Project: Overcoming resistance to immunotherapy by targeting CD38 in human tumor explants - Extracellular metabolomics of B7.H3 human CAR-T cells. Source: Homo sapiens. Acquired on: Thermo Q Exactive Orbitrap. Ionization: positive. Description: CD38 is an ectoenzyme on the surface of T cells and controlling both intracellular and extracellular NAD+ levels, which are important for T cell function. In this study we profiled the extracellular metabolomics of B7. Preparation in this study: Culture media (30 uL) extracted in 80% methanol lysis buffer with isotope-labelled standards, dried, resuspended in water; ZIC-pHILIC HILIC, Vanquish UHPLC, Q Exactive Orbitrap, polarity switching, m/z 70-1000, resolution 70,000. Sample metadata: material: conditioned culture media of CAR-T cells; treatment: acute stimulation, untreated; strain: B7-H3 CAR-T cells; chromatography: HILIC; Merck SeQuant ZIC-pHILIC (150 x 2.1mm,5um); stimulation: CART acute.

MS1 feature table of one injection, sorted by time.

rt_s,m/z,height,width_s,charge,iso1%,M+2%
103,836.615,7.3e5,14,-,-,-
103,390.321,6.5e5,14,1,21,-
103,701.560,6.4e5,14,1,48,-
103,427.303,5.9e5,20,1,32,-
103,313.274,5.6e5,14,-,-,-
103,685.577,5.3e5,9,-,-,-
103,373.295,4.6e5,14,-,-,-
103,519.186,4.3e5,15,-,-,-
103,584.243,4.3e5,13,-,-,-
105,327.253,3.3e6,15,1,23,15
105,376.260,2.9e6,14,1,23,29
105,536.213,2.1e6,15,1,34,-
105,343.154,1.5e6,15,1,24,-
105,362.290,1.5e6,15,1,24,-
105,422.348,1.3e6,14,1,24,-
105,85.076,1.2e6,5,-,-,-
105,345.264,1.0e6,16,1,21,-
105,103.087,7.6e5,6,-,-,-
105,357.147,6.2e5,14,-,-,-
105,535.217,6.1e5,15,-,-,-
105,770.502,6.0e5,10,1,62,-
105,343.132,4.4e5,14,-,-,-
105,405.321,4.4e5,12,-,-,-
105,404.220,4.2e5,13,-,-,-
106,383.219,7.1e5,14,-,-,-
106,295.118,6.1e5,16,-,-,-
107,73.076,3.3e6,6,-,-,-
107,135.081,1.8e6,17,1,12,-
107,397.201,7.5e5,15,1,29,-
107,303.232,7.5e5,12,-,-,-
107,243.183,6.8e5,14,2,31,-
107,596.365,5.8e5,9,1,45,-
107,634.375,4.4e5,14,-,-,-
108,118.065,3.9e6,16,1,9,-
108,98.071,3.5e6,5,-,-,-
108,437.194,3.3e6,15,1,26,-
108,281.138,3.1e6,15,1,15,-
108,105.034,2.1e6,15,1,9,-
108,387.193,1.8e6,14,1,26,-
108,101.071,1.8e6,5,-,-,-
108,458.235,1.4e6,15,1,25,-
108,484.191,1.4e6,13,1,29,-
108,327.232,1.3e6,13,1,26,-
108,441.208,1.2e6,14,1,30,-
108,97.076,1.1e6,5,-,-,-
108,343.227,9.4e5,14,1,27,-
108,329.005,8.6e5,13,-,-,-
108,99.055,6.8e5,14,-,-,-
108,457.239,6.2e5,16,-,-,-
108,525.376,5.6e5,13,-,-,-
108,345.242,5.6e5,14,-,-,-
108,380.280,5.1e5,13,-,-,-
108,145.097,4.6e5,10,-,-,-
108,518.276,4.5e5,14,-,-,-
109,460.270,1.8e6,14,1,36,-
109,360.181,1.2e6,15,1,25,-
109,327.008,1.1e6,14,-,-,-
109,367.246,9.3e5,14,-,-,-
109,453.168,8.8e5,16,-,-,-
109,319.227,8.6e5,13,1,25,-
109,297.242,7.6e5,10,-,-,-
109,301.216,7.5e5,13,-,-,-
109,325.216,7.1e5,13,-,-,-
109,321.242,6.8e5,13,-,-,-
109,271.227,5.6e5,13,-,-,-
109,354.264,4.8e5,10,-,-,-
109,290.171,4.7e5,8,-,-,-
109,385.235,4.3e5,10,-,-,-
110,137.082,3.7e6,6,-,-,-
110,122.071,2.7e6,5,-,-,-
110,140.082,2.7e6,7,-,-,-
110,151.098,2.6e6,5,-,-,-
110,110.071,2.5e6,6,-,-,-
110,487.281,2.3e6,6,-,-,-
110,154.098,2.2e6,6,-,-,-
110,136.087,2.0e6,6,-,-,-
110,316.212,1.8e6,10,-,-,-
110,179.093,1.7e6,5,-,-,-
110,163.098,1.7e6,6,-,-,-
110,473.265,1.6e6,9,-,-,-
110,193.109,1.5e6,6,-,-,-
110,128.082,1.3e6,7,-,-,-
110,181.109,1.3e6,6,-,-,-
110,152.082,1.3e6,6,-,-,-
110,155.093,1.3e6,8,-,-,-
110,125.082,1.3e6,6,-,-,-
110,167.093,1.3e6,7,-,-,-
110,126.103,1.2e6,6,-,-,-
110,138.103,1.2e6,6,-,-,-
110,168.113,1.2e6,6,-,-,-
110,127.087,1.1e6,7,-,-,-
110,139.098,1.1e6,7,-,-,-
110,138.066,1.1e6,6,-,-,-
110,220.119,1.1e6,6,-,-,-
110,113.071,1.1e6,7,-,-,-
110,170.093,1.0e6,7,-,-,-
110,164.093,1.0e6,6,-,-,-
110,206.104,1.0e6,6,-,-,-
110,111.092,1.0e6,6,-,-,-
110,123.067,9.9e5,7,-,-,-
110,115.087,9.5e5,7,-,-,-
110,150.103,9.5e5,6,-,-,-
110,165.114,9.4e5,6,-,-,-
110,175.098,9.1e5,6,-,-,-
110,208.120,8.9e5,6,-,-,-
110,202.109,8.9e5,7,-,-,-
110,194.104,8.6e5,6,-,-,-
110,142.098,8.1e5,7,-,-,-
110,178.109,7.9e5,6,-,-,-
110,182.093,7.7e5,8,-,-,-
110,205.109,7.6e5,6,-,-,-
110,117.066,7.5e5,8,-,-,-
110,141.077,7.4e5,8,-,-,-
110,337.237,7.3e5,12,-,-,-
110,148.087,7.3e5,6,-,-,-
110,359.221,7.3e5,14,-,-,-
110,153.077,7.2e5,9,-,-,-
110,191.093,7.1e5,6,-,-,-
110,164.082,7.1e5,7,-,-,-
110,195.088,6.7e5,8,-,-,-
110,195.124,6.6e5,6,-,-,-
110,384.296,6.5e5,8,-,-,-
110,189.114,6.2e5,7,-,-,-
110,168.077,6.1e5,8,-,-,-
110,361.122,6.1e5,7,-,-,-
110,184.108,5.9e5,7,-,-,-
110,161.082,5.8e5,6,-,-,-
110,204.125,5.8e5,7,-,-,-
110,144.113,5.8e5,7,-,-,-
110,353.079,5.5e5,13,-,-,-
110,235.165,5.3e5,9,-,-,-
110,178.098,5.0e5,7,-,-,-
110,142.061,4.6e5,8,-,-,-
110,107.086,4.5e5,16,-,-,-
110,130.098,4.4e5,10,-,-,-
111,106.014,3.5e6,10,-,-,-
111,162.076,2.7e6,10,-,-,-
111,276.196,5.7e5,13,-,-,-
111,279.232,5.4e5,12,-,-,-
111,147.040,4.7e5,8,-,-,-
113,239.128,9.8e5,7,-,-,-
113,240.121,8.4e5,9,-,-,-
113,269.211,7.5e5,8,-,-,-
113,288.253,5.9e5,10,-,-,-
114,192.138,1.6e6,6,-,-,-
114,104.107,1.6e6,16,-,-,-
114,353.230,1.4e6,7,-,-,-
114,191.164,1.3e6,8,-,-,-
114,309.227,1.2e6,8,-,-,-
114,379.249,8.7e5,7,-,-,-
114,390.071,6.6e5,5,-,-,-
114,351.180,6.5e5,9,-,-,-
114,280.137,5.7e5,9,-,-,-
114,357.205,5.7e5,12,-,-,-
114,317.211,5.1e5,9,-,-,-
114,86.097,4.9e5,23,-,-,-
114,309.205,4.0e5,8,-,-,-
115,496.340,2.1e6,16,1,27,-
115,522.356,2.1e6,14,-,-,-
115,331.248,2.1e6,7,-,-,-
115,524.372,1.4e6,23,-,-,-
115,295.227,1.4e6,12,-,-,-
115,313.237,1.2e6,7,-,-,-
115,696.438,1.1e6,8,-,-,-
115,296.131,9.6e5,7,-,-,-
115,609.388,7.9e5,7,-,-,-
115,377.231,7.2e5,8,-,-,-
115,335.221,6.4e5,13,-,-,-
115,255.159,6.3e5,5,-,-,-
115,490.323,5.5e5,6,-,-,-
115,233.079,5.1e5,5,-,-,-
116,379.070,2.0e6,17,-,-,-
116,349.122,1.5e6,8,-,-,-
116,606.345,9.6e5,16,1,46,-
116,163.133,7.1e5,7,-,-,-
116,357.235,7.1e5,7,-,-,-
117,162.047,3.8e6,5,-,-,-
117,564.359,3.8e6,11,1,16,-
117,176.062,3.5e6,10,-,-,-
117,464.283,2.4e6,10,1,29,-
117,251.185,2.0e6,10,-,-,-
117,211.097,6.4e5,6,-,-,-
118,398.115,4.0e6,11,-,-,-
118,137.082,2.9e6,9,-,-,-
118,608.386,2.8e6,10,-,-,-
118,652.412,2.1e6,14,-,-,-
118,101.071,1.7e6,9,-,-,-
118,313.098,1.4e6,9,-,-,-
118,500.305,1.3e6,11,-,-,-
120,354.129,3.6e6,10,-,-,-
120,76.798,3.3e6,8,-,-,-
120,198.053,3.0e6,9,-,-,-
120,517.332,2.9e6,10,-,-,-
120,210.149,1.6e6,10,-,-,-
120,291.116,1.0e6,10,-,-,-
120,707.161,8.4e5,8,-,-,-
120,713.169,7.7e5,11,-,-,-
121,217.064,1.8e6,9,-,-,-
121,87.026,1.6e6,8,-,-,-
121,505.213,1.6e6,14,-,-,-
